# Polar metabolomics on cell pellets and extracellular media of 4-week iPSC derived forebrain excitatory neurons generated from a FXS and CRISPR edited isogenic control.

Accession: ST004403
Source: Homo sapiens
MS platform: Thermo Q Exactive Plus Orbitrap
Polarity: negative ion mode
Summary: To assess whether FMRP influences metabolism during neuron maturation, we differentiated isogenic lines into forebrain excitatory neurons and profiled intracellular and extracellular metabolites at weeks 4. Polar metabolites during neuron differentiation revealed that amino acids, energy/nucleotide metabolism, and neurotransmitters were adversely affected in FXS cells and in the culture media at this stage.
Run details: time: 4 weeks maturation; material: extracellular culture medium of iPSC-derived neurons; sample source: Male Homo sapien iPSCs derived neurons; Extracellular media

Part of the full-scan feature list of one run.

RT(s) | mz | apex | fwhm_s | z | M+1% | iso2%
540 | 172.070 | 1.2e5 | 30 | - | - | -
540 | 220.084 | 1.0e5 | 7 | - | - | -
540 | 180.041 | 9.7e4 | 14 | - | - | -
540 | 187.073 | 9.6e4 | 25 | - | - | -
540 | 96.044 | 9.1e4 | 19 | - | - | -
540 | 181.051 | 9.0e4 | 12 | - | - | -
540 | 131.060 | 8.6e4 | 6 | - | - | -
541 | 90.008 | 7.7e5 | 30 | - | - | -
541 | 147.029 | 6.9e5 | 12 | - | - | -
541 | 201.078 | 3.3e5 | 19 | - | - | -
541 | 158.035 | 2.0e5 | 10 | - | - | -
541 | 199.062 | 1.9e5 | 17 | - | - | -
541 | 115.014 | 1.9e5 | 9 | - | - | -
541 | 155.035 | 1.9e5 | 19 | - | - | -
541 | 162.078 | 1.9e5 | 39 | - | - | -
541 | 177.041 | 1.6e5 | 23 | - | - | -
541 | 203.057 | 1.6e5 | 17 | - | - | -
541 | 172.051 | 1.5e5 | 19 | - | - | -
541 | 143.035 | 1.5e5 | 9 | - | - | -
541 | 190.062 | 1.5e5 | 12 | - | - | -
541 | 115.029 | 1.4e5 | 14 | - | - | -
541 | 141.030 | 1.4e5 | 12 | - | - | -
541 | 207.088 | 1.1e5 | 12 | - | - | -
541 | 218.104 | 1.1e5 | 17 | - | - | -
541 | 296.038 | 1.1e5 | 16 | - | - | -
541 | 189.041 | 1.1e5 | 13 | - | - | -
541 | 144.019 | 1.0e5 | 16 | - | - | -
541 | 178.073 | 1.0e5 | 9 | - | - | -
541 | 109.003 | 9.9e4 | 7 | - | - | -
541 | 84.019 | 9.1e4 | 14 | - | - | -
541 | 123.030 | 8.9e4 | 19 | - | - | -
541 | 149.082 | 8.7e4 | 10 | - | - | -
541 | 146.046 | 8.6e4 | 9 | - | - | -
541 | 192.077 | 8.4e4 | 30 | - | - | -
543 | 228.089 | 3.0e5 | 8 | - | - | -
543 | 188.057 | 2.8e5 | 17 | - | - | -
543 | 117.020 | 2.4e5 | 9 | - | - | -
543 | 211.073 | 1.8e5 | 32 | - | - | -
543 | 230.105 | 1.7e5 | 17 | - | - | -
543 | 232.084 | 1.5e5 | 17 | - | - | -
543 | 148.062 | 1.3e5 | 23 | - | - | -
543 | 230.068 | 1.3e5 | 8 | - | - | -
543 | 215.094 | 1.3e5 | 32 | - | - | -
543 | 267.100 | 1.1e5 | 8 | - | - | -
543 | 158.054 | 9.8e4 | 27 | - | - | -
543 | 108.032 | 9.4e4 | 17 | - | - | -
543 | 131.044 | 9.3e4 | 22 | - | - | -
543 | 188.082 | 9.3e4 | 10 | - | - | -
547 | 370.087 | 2.2e5 | 7 | 1 | 16 | -
548 | 103.002 | 5.1e5 | 7 | - | - | -
548 | 72.992 | 2.9e5 | 7 | - | - | -
548 | 107.037 | 1.5e5 | 6 | - | - | -
548 | 79.029 | 1.3e5 | 16 | - | - | -
548 | 149.071 | 1.1e5 | 13 | - | - | -
548 | 220.084 | 1.0e5 | 4 | - | - | -
548 | 197.083 | 1.0e5 | 30 | - | - | -
548 | 137.071 | 1.0e5 | 40 | - | - | -
548 | 167.057 | 9.5e4 | 35 | - | - | -
548 | 109.003 | 9.1e4 | 6 | - | - | -
548 | 137.054 | 8.5e4 | 6 | - | - | -
550 | 145.013 | 5.3e5 | 6 | - | - | -
550 | 154.995 | 1.9e5 | 22 | - | - | -
550 | 215.017 | 1.8e5 | 33 | - | - | -
550 | 392.998 | 9.3e4 | 4 | - | - | -
550 | 165.019 | 8.6e4 | 46 | - | - | -
550 | 406.043 | 8.4e4 | 10 | - | - | -
550 | 321.094 | 3.1e5 | 10 | 1 | 12 | -
551 | 213.186 | 9.5e4 | 53 | - | - | -
553 | 190.017 | 4.3e5 | 20 | - | - | -
554 | 374.987 | 5.7e5 | 27 | 1 | 17 | -
554 | 71.012 | 3.2e5 | 6 | - | - | -
554 | 384.061 | 1.6e5 | 7 | 1 | 15 | -
554 | 452.964 | 8.7e4 | 24 | - | - | -
556 | 230.104 | 1.8e5 | 3 | - | - | -
556 | 97.003 | 1.5e5 | 13 | - | - | -
556 | 239.017 | 1.2e5 | 10 | - | - | -
556 | 119.034 | 1.1e5 | 13 | - | - | -
556 | 258.100 | 8.5e4 | 10 | - | - | -
556 | 138.019 | 8.5e4 | 50 | - | - | -
557 | 87.007 | 2.8e5 | 7 | - | - | -
557 | 193.020 | 1.6e5 | 11 | - | - | -
557 | 102.027 | 9.2e4 | 7 | - | - | -
557 | 411.065 | 2.2e5 | 20 | 1 | 9 | -
558 | 296.013 | 1.8e5 | 25 | - | - | -
558 | 373.991 | 1.6e5 | 26 | - | - | -
558 | 193.062 | 1.1e5 | 7 | - | - | -
558 | 196.042 | 9.4e4 | 19 | - | - | -
560 | 71.012 | 4.2e5 | 10 | - | - | -
560 | 193.053 | 2.2e5 | 20 | - | - | -
560 | 389.084 | 1.3e5 | 20 | - | - | -
560 | 641.060 | 1.3e5 | 19 | 1 | 25 | -
560 | 247.031 | 1.2e5 | 10 | - | - | -
560 | 154.086 | 1.0e5 | 63 | - | - | -
560 | 625.086 | 8.1e5 | 19 | 1 | 19 | 7
560 | 603.091 | 6.1e5 | 17 | 1 | 32 | 18
560 | 356.037 | 2.2e5 | 12 | 1 | 8 | -
561 | 841.111 | 3.2e5 | 17 | 1 | 30 | -
561 | 140.011 | 3.0e5 | 14 | - | - | -
561 | 176.027 | 1.8e5 | 23 | - | - | -
561 | 132.037 | 1.3e5 | 30 | - | - | -
561 | 137.054 | 9.3e4 | 9 | - | - | -
561 | 219.031 | 9.2e4 | 19 | - | - | -
561 | 572.062 | 8.6e4 | 11 | 1 | 22 | -
563 | 157.013 | 6.3e5 | 23 | - | - | -
563 | 216.089 | 4.4e5 | 29 | - | - | -
563 | 94.003 | 3.8e5 | 13 | - | - | -
563 | 178.061 | 3.3e5 | 19 | - | - | -
563 | 129.018 | 2.4e5 | 43 | - | - | -
563 | 155.035 | 2.3e5 | 16 | - | - | -
563 | 203.057 | 1.9e5 | 32 | - | - | -
563 | 413.075 | 1.8e5 | 17 | - | - | -
563 | 241.084 | 1.7e5 | 10 | - | - | -
563 | 83.013 | 1.6e5 | 39 | - | - | -
563 | 219.088 | 1.5e5 | 9 | - | - | -
563 | 257.116 | 1.3e5 | 6 | - | - | -
563 | 153.030 | 1.3e5 | 6 | - | - | -
563 | 212.057 | 1.2e5 | 32 | - | - | -
563 | 149.054 | 1.2e5 | 55 | - | - | -
563 | 206.068 | 1.2e5 | 9 | - | - | -
563 | 819.118 | 1.1e5 | 13 | - | - | -
563 | 155.045 | 9.9e4 | 11 | - | - | -
563 | 127.014 | 9.8e4 | 22 | - | - | -
563 | 128.071 | 9.8e4 | 81 | - | - | -
563 | 215.068 | 9.4e4 | 17 | - | - | -
563 | 168.077 | 9.0e4 | 10 | - | - | -
563 | 164.115 | 8.7e4 | 186 | - | - | -
563 | 297.009 | 6.4e5 | 22 | - | - | -
564 | 72.992 | 7.7e5 | 16 | - | - | -
564 | 187.062 | 6.6e5 | 24 | - | - | -
564 | 173.046 | 5.1e5 | 35 | - | - | -
564 | 164.046 | 4.3e5 | 29 | - | - | -
564 | 80.964 | 4.2e5 | 10 | - | - | -
564 | 184.062 | 3.6e5 | 29 | - | - | -
564 | 210.078 | 3.4e5 | 23 | - | - | -
564 | 425.035 | 3.3e5 | 20 | 1 | 18 | -
564 | 161.082 | 3.1e5 | 29 | - | - | -
564 | 73.028 | 3.0e5 | 39 | - | - | -
564 | 196.062 | 2.9e5 | 19 | - | - | -
564 | 228.089 | 2.7e5 | 18 | - | - | -
564 | 203.093 | 2.5e5 | 24 | - | - | -
564 | 225.089 | 2.5e5 | 10 | - | - | -
564 | 176.046 | 2.3e5 | 17 | - | - | -
564 | 169.051 | 2.2e5 | 7 | - | - | -
564 | 176.057 | 2.0e5 | 42 | - | - | -
564 | 199.073 | 2.0e5 | 20 | - | - | -
564 | 243.100 | 1.9e5 | 10 | - | - | -
564 | 104.024 | 1.8e5 | 35 | - | - | -
564 | 143.035 | 1.8e5 | 16 | - | - | -
564 | 182.047 | 1.7e5 | 14 | - | - | -
564 | 149.035 | 1.6e5 | 19 | - | - | -
564 | 226.073 | 1.6e5 | 10 | - | - | -
564 | 170.046 | 1.5e5 | 17 | - | - | -
564 | 172.051 | 1.5e5 | 32 | - | - | -
564 | 242.105 | 1.5e5 | 10 | - | - | -
564 | 117.045 | 1.5e5 | 19 | - | - | -
564 | 218.104 | 1.4e5 | 22 | - | - | -
564 | 619.069 | 1.4e5 | 20 | 1 | 26 | -
564 | 144.019 | 1.3e5 | 9 | - | - | -
564 | 108.032 | 1.2e5 | 7 | - | - | -
564 | 148.062 | 1.2e5 | 40 | - | - | -
564 | 153.066 | 1.2e5 | 42 | - | - | -
564 | 227.105 | 1.2e5 | 9 | - | - | -
564 | 227.068 | 1.1e5 | 13 | - | - | -
564 | 197.082 | 1.0e5 | 14 | - | - | -
564 | 174.041 | 9.9e4 | 11 | - | - | -
564 | 429.035 | 3.1e5 | 16 | 1 | 16 | -
564 | 239.105 | 1.3e5 | 10 | - | - | -
566 | 160.051 | 5.7e5 | 55 | - | - | -
566 | 205.073 | 3.0e5 | 23 | - | - | -
566 | 89.013 | 2.4e5 | 14 | - | - | -
566 | 156.056 | 2.3e5 | 19 | - | - | -
566 | 200.057 | 2.3e5 | 19 | - | - | -
566 | 142.040 | 2.1e5 | 35 | - | - | -
566 | 192.948 | 2.0e5 | 22 | - | - | -
566 | 211.073 | 1.9e5 | 22 | - | - | -
566 | 237.089 | 1.9e5 | 10 | 1 | 26 | -
566 | 213.078 | 1.7e5 | 29 | - | - | -
566 | 193.049 | 1.6e5 | 17 | - | - | -
566 | 215.094 | 1.5e5 | 17 | - | - | -
566 | 185.046 | 1.5e5 | 35 | - | - | -
566 | 147.055 | 1.4e5 | 27 | - | - | -
566 | 117.055 | 1.2e5 | 284 | - | - | -
566 | 253.085 | 1.1e5 | 39 | - | - | -
566 | 187.073 | 9.9e4 | 13 | - | - | -
566 | 172.070 | 9.4e4 | 11 | - | - | -
566 | 194.056 | 9.2e4 | 6 | - | - | -
566 | 411.037 | 9.2e4 | 16 | 1 | 9 | -
567 | 163.024 | 8.3e5 | 26 | - | - | -
567 | 85.028 | 8.2e5 | 19 | - | - | -
567 | 193.026 | 6.9e5 | 23 | - | - | -
567 | 95.013 | 2.4e5 | 26 | - | - | -
567 | 193.015 | 2.3e5 | 10 | - | - | -
567 | 255.100 | 2.1e5 | 14 | - | - | -
567 | 240.089 | 1.4e5 | 19 | - | - | -
567 | 223.074 | 1.4e5 | 10 | - | - | -
567 | 119.043 | 8.9e4 | 7 | - | - | -
568 | 72.992 | 6.9e5 | 10 | - | - | -
568 | 193.044 | 6.8e5 | 24 | - | - | -
568 | 193.042 | 6.0e5 | 22 | - | - | -
568 | 473.042 | 9.3e4 | 17 | - | - | -
568 | 158.081 | 8.9e4 | 75 | - | - | -
569 | 411.024 | 1.4e5 | 18 | - | - | -
570 | 388.082 | 4.9e5 | 22 | - | - | -
570 | 105.018 | 1.7e5 | 46 | - | - | -
570 | 745.045 | 1.1e5 | 6 | - | - | -
570 | 507.025 | 1.1e5 | 13 | - | - | -
570 | 390.972 | 9.0e4 | 14 | - | - | -
571 | 149.046 | 7.5e5 | 27 | - | - | -
571 | 177.077 | 7.1e5 | 29 | - | - | -
571 | 94.003 | 6.7e5 | 13 | - | - | -
571 | 202.073 | 6.4e5 | 53 | - | - | -
571 | 152.046 | 5.2e5 | 19 | - | - | -
571 | 150.030 | 4.4e5 | 29 | - | - | -
571 | 123.019 | 4.3e5 | 29 | - | - | -
571 | 158.046 | 4.2e5 | 24 | - | - | -
571 | 117.019 | 4.0e5 | 6 | - | - | -
571 | 76.003 | 3.9e5 | 19 | - | - | -
571 | 120.019 | 3.8e5 | 35 | - | - | -
571 | 140.046 | 3.6e5 | 19 | - | - | -
571 | 160.062 | 3.5e5 | 16 | - | - | -
571 | 132.019 | 3.5e5 | 9 | - | - | -
571 | 135.067 | 3.1e5 | 9 | - | - | -
571 | 115.014 | 3.0e5 | 9 | - | - | -
571 | 529.020 | 2.8e5 | 11 | 1 | 16 | 4
571 | 177.041 | 2.3e5 | 17 | - | - | -
571 | 137.046 | 2.3e5 | 19 | - | - | -
571 | 118.004 | 2.2e5 | 19 | - | - | -
571 | 244.084 | 2.1e5 | 3 | - | - | -
571 | 229.084 | 2.0e5 | 4 | - | - | -
571 | 217.073 | 1.9e5 | 24 | - | - | -
571 | 79.029 | 1.7e5 | 20 | - | - | -
571 | 153.030 | 1.5e5 | 17 | - | - | -
571 | 155.045 | 1.5e5 | 9 | - | - | -
571 | 207.088 | 1.5e5 | 22 | - | - | -
571 | 246.100 | 1.3e5 | 3 | - | - | -
571 | 174.041 | 1.2e5 | 16 | - | - | -
571 | 182.056 | 1.1e5 | 20 | - | - | -
571 | 220.084 | 1.1e5 | 3 | - | - | -
571 | 259.095 | 1.1e5 | 5 | - | - | -
571 | 234.100 | 9.5e4 | 4 | - | - | -
571 | 252.100 | 9.1e4 | 17 | - | - | -
572 | 335.043 | 2.9e5 | 10 | 1 | 18 | -
573 | 115.003 | 7.0e5 | 13 | - | - | -
573 | 314.958 | 4.0e5 | 13 | - | - | -
573 | 99.008 | 2.1e5 | 27 | - | - | -
573 | 212.075 | 1.4e5 | 381 | - | - | -
573 | 376.975 | 1.3e5 | 12 | - | - | -
573 | 381.085 | 1.1e5 | 11 | 1 | 17 | -
573 | 482.097 | 1.0e5 | 9 | - | - | -
574 | 76.969 | 6.3e5 | 278 | - | - | -
574 | 332.969 | 2.3e5 | 14 | 1 | 6 | -
574 | 368.990 | 1.6e5 | 14 | - | - | -
574 | 505.212 | 1.1e5 | 28 | - | - | -
576 | 410.972 | 1.6e5 | 10 | - | - | -
576 | 218.068 | 1.5e5 | 29 | - | - | -
576 | 158.126 | 8.8e4 | 29 | - | - | -
576 | 280.068 | 3.6e5 | 12 | 1 | 15 | -
576 | 432.954 | 1.3e5 | 12 | - | - | -
576 | 519.228 | 1.0e5 | 26 | - | - | -
577 | 296.045 | 2.7e5 | 17 | - | - | -
577 | 298.999 | 2.1e5 | 11 | 1 | 5 | -
577 | 214.934 | 9.6e4 | 7 | - | - | -
577 | 317.058 | 8.4e4 | 9 | - | - | -
579 | 250.057 | 1.3e5 | 12 | - | - | -
580 | 162.030 | 2.1e5 | 30 | - | - | -
580 | 232.084 | 1.8e5 | 4 | - | - | -
580 | 155.036 | 1.6e5 | 9 | - | - | -
580 | 107.037 | 1.5e5 | 7 | - | - | -
580 | 189.041 | 1.4e5 | 36 | - | - | -
580 | 168.041 | 1.3e5 | 9 | - | - | -
580 | 123.030 | 1.3e5 | 14 | - | - | -
580 | 144.019 | 1.1e5 | 17 | - | - | -
580 | 93.045 | 1.1e5 | 62 | - | - | -
580 | 192.077 | 1.1e5 | 16 | - | - | -
580 | 84.019 | 1.1e5 | 14 | - | - | -
580 | 201.089 | 9.9e4 | 24 | - | - | -
580 | 164.065 | 9.4e4 | 20 | - | - | -
580 | 94.040 | 9.4e4 | 14 | - | - | -
580 | 180.041 | 9.3e4 | 13 | - | - | -
580 | 152.082 | 9.0e4 | 16 | - | - | -
580 | 76.987 | 9.0e4 | 14 | - | - | -
580 | 124.014 | 8.9e4 | 7 | - | - | -
580 | 172.070 | 8.7e4 | 10 | - | - | -
580 | 160.070 | 8.6e4 | 9 | - | - | -
581 | 314.906 | 2.5e5 | 29 | - | - | -
581 | 265.148 | 1.5e5 | 70 | - | - | -
581 | 334.880 | 9.1e4 | 21 | - | - | -
583 | 194.946 | 6.1e5 | 29 | - | - | -
583 | 165.019 | 9.1e4 | 49 | - | - | -
584 | 176.935 | 4.4e5 | 29 | - | - | -
584 | 119.034 | 3.5e5 | 14 | - | - | -
584 | 117.020 | 2.1e5 | 6 | - | - | -
584 | 149.008 | 1.7e5 | 14 | - | - | -
584 | 236.903 | 1.5e5 | 27 | - | - | -
586 | 174.946 | 7.4e5 | 36 | - | - | -
586 | 254.914 | 3.9e5 | 29 | - | - | -
586 | 314.881 | 1.1e5 | 21 | - | - | -
587 | 252.039 | 8.5e4 | 25 | - | - | -
589 | 216.928 | 5.2e5 | 45 | - | - | -
589 | 207.014 | 3.3e5 | 12 | - | - | -
589 | 234.914 | 2.4e5 | 30 | - | - | -
589 | 152.985 | 1.2e5 | 16 | - | - | -
590 | 252.925 | 3.3e5 | 30 | - | - | -
590 | 336.888 | 1.6e5 | 35 | - | - | -
590 | 103.998 | 8.5e4 | 69 | - | - | -
592 | 170.996 | 2.2e5 | 75 | - | - | -
592 | 297.153 | 1.3e5 | 65 | - | - | -
592 | 198.917 | 1.3e5 | 45 | - | - | -
593 | 325.185 | 2.9e5 | 74 | - | - | -
593 | 312.892 | 1.5e5 | 29 | - | - | -
594 | 104.034 | 1.8e5 | 14 | - | - | -
594 | 176.019 | 1.5e5 | 10 | - | - | -
594 | 505.989 | 8.7e4 | 16 | - | - | -
596 | 189.051 | 2.7e5 | 13 | - | - | -
596 | 330.902 | 1.0e5 | 25 | - | - | -
597 | 263.125 | 3.2e5 | 12 | 1 | 12 | -
599 | 213.985 | 2.7e5 | 12 | - | - | -
599 | 238.910 | 1.2e5 | 50 | - | - | -
600 | 228.089 | 2.4e5 | 24 | - | - | -
600 | 225.089 | 2.2e5 | 28 | 1 | 4 | -
600 | 243.100 | 1.6e5 | 17 | - | - | -
600 | 226.073 | 1.5e5 | 9 | - | - | -
600 | 237.089 | 1.4e5 | 24 | - | - | -
600 | 239.105 | 1.4e5 | 23 | - | - | -
600 | 255.100 | 1.3e5 | 24 | - | - | -
600 | 215.093 | 1.2e5 | 39 | - | - | -
600 | 136.949 | 1.2e5 | 58 | - | - | -
600 | 259.095 | 9.8e4 | 7 | - | - | -
600 | 260.893 | 9.7e4 | 48 | - | - | -
600 | 231.089 | 9.0e4 | 7 | - | - | -
600 | 217.084 | 8.8e4 | 22 | - | - | -
601 | 282.112 | 9.7e4 | 25 | - | - | -
602 | 311.169 | 2.9e5 | 69 | 1 | 22 | -
602 | 263.098 | 2.8e5 | 29 | - | - | -
602 | 158.035 | 1.7e5 | 39 | - | - | -
602 | 169.051 | 1.6e5 | 30 | - | - | -
602 | 269.116 | 1.1e5 | 7 | - | - | -
602 | 482.103 | 9.0e4 | 16 | - | - | -
602 | 197.083 | 8.6e4 | 30 | - | - | -
602 | 172.070 | 8.4e4 | 22 | - | - | -
602 | 281.108 | 2.8e5 | 27 | - | - | -
603 | 117.020 | 2.3e5 | 36 | - | - | -
603 | 155.036 | 1.7e5 | 29 | - | - | -
603 | 230.105 | 1.5e5 | 24 | - | - | -
603 | 118.950 | 1.4e5 | 58 | - | - | -
603 | 242.105 | 1.2e5 | 33 | - | - | -
603 | 143.035 | 1.2e5 | 13 | - | - | -
603 | 115.029 | 1.2e5 | 25 | - | - | -
603 | 253.085 | 1.0e5 | 20 | - | - | -
603 | 264.101 | 9.7e4 | 25 | - | - | -
603 | 94.040 | 9.5e4 | 26 | - | - | -
603 | 246.100 | 9.1e4 | 22 | - | - | -
603 | 132.029 | 8.8e4 | 14 | - | - | -
603 | 207.088 | 8.5e4 | 48 | - | - | -
603 | 201.089 | 8.4e4 | 36 | - | - | -
605 | 252.101 | 8.9e4 | 11 | - | - | -
606 | 321.131 | 9.3e4 | 13 | - | - | -
609 | 136.961 | 1.1e5 | 62 | - | - | -
609 | 144.066 | 8.6e4 | 75 | - | - | -
609 | 425.082 | 3.7e5 | 10 | 1 | 20 | 8
610 | 303.084 | 5.1e5 | 10 | 1 | 15 | 2
611 | 285.073 | 1.7e5 | 10 | 1 | 7 | -
612 | 158.943 | 1.7e5 | 57 | - | - | -
613 | 219.562 | 3.3e5 | 12 | - | - | -
613 | 118.997 | 2.7e5 | 13 | - | - | -
613 | 199.969 | 2.6e5 | 12 | - | - | -
613 | 149.008 | 1.2e5 | 12 | - | - | -
615 | 462.116 | 8.8e4 | 10 | - | - | -
616 | 220.064 | 9.3e4 | 8 | - | - | -
618 | 143.035 | 8.9e4 | 10 | - | - | -
618 | 208.934 | 8.6e4 | 29 | - | - | -
619 | 162.959 | 1.5e5 | 41 | - | - | -
619 | 176.941 | 9.8e4 | 52 | - | - | -
621 | 224.916 | 1.1e5 | 44 | - | - | -
622 | 172.957 | 7.2e5 | 33 | - | - | -
622 | 155.065 | 1.1e5 | 51 | - | - | -
623 | 135.030 | 1.1e5 | 10 | - | - | -
623 | 168.980 | 9.3e4 | 9 | - | - | -
623 | 80.010 | 8.9e4 | 65 | - | - | -
623 | 176.046 | 8.8e4 | 20 | - | - | -
625 | 321.131 | 2.5e5 | 10 | 1 | 13 | -
625 | 154.946 | 2.3e5 | 33 | - | - | -
625 | 232.925 | 1.0e5 | 26 | - | - | -
626 | 205.035 | 1.7e5 | 16 | - | - | -
626 | 256.991 | 1.3e5 | 19 | - | - | -
631 | 209.030 | 8.0e5 | 17 | 1 | 6 | -
632 | 135.030 | 1.1e5 | 7 | - | - | -
634 | 366.927 | 1.2e5 | 10 | - | - | -
634 | 209.976 | 1.1e5 | 9 | - | - | -
635 | 288.950 | 7.4e5 | 10 | - | - | -
635 | 210.972 | 4.1e5 | 10 | - | - | -
635 | 200.965 | 2.0e5 | 7 | - | - | -
635 | 287.954 | 1.8e5 | 10 | - | - | -
635 | 110.969 | 1.7e5 | 7 | - | - | -
635 | 262.954 | 1.2e5 | 10 | - | - | -
635 | 289.949 | 8.7e4 | 10 | 1 | 30 | -
635 | 270.939 | 1.4e5 | 9 | - | - | -
638 | 118.941 | 5.6e5 | 6 | - | - | -
638 | 390.982 | 2.9e5 | 10 | 1 | 19 | 4
638 | 216.918 | 1.9e5 | 7 | - | - | -
